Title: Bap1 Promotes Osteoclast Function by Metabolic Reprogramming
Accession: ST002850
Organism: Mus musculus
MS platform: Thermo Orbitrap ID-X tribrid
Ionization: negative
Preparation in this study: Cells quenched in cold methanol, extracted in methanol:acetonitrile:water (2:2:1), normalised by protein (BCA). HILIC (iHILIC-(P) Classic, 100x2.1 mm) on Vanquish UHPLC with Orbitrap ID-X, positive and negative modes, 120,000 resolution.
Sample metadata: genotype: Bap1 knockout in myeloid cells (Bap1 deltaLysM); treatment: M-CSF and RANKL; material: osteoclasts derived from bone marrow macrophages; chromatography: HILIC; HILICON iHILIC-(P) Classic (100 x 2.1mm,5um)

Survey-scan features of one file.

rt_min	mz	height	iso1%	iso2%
12.82	302.903	1.2e3	-	-
12.85	91.030	1.2e4	9	-
12.85	115.051	1.1e4	-	-
12.85	116.928	1.1e4	-	-
12.85	214.833	2.1e3	-	-
12.85	145.052	1.4e3	-	-
12.85	162.056	1.3e3	-	-
12.85	157.062	1.3e3	-	-
12.85	268.925	1.2e3	-	-
12.88	438.848	1.5e3	-	-
12.91	74.025	2.4e4	-	-
12.91	99.020	2.4e4	-	-
12.91	130.087	2.0e4	-	-
12.91	126.905	8.4e3	-	-
12.91	93.019	4.2e3	-	-
12.91	118.992	1.7e3	-	-
12.94	128.035	2.8e4	-	-
12.94	155.002	1.4e4	-	-
12.94	147.030	2.6e3	-	-
12.94	238.892	2.3e3	-	-
12.94	280.236	1.7e3	-	-
12.94	94.013	1.5e3	-	-
12.94	72.993	1.3e3	-	-
12.94	203.834	1.3e3	-	-
12.98	161.045	2.4e3	-	-
12.98	171.031	1.3e3	-	-
13.04	111.020	8.6e3	-	-
13.04	90.010	6.2e3	-	-
13.07	93.009	3.5e4	-	-
13.07	88.004	7.8e3	-	-
13.07	92.022	6.6e3	-	-
13.10	128.035	2.7e4	-	-
13.10	116.928	1.1e4	-	-
13.10	96.977	6.3e3	-	-
13.14	144.975	2.5e4	-	-
13.14	96.970	1.4e4	-	-
13.14	114.936	4.8e3	-	-
13.17	75.009	2.1e4	-	-
13.17	74.025	2.1e4	-	-
13.17	101.025	1.8e4	-	-
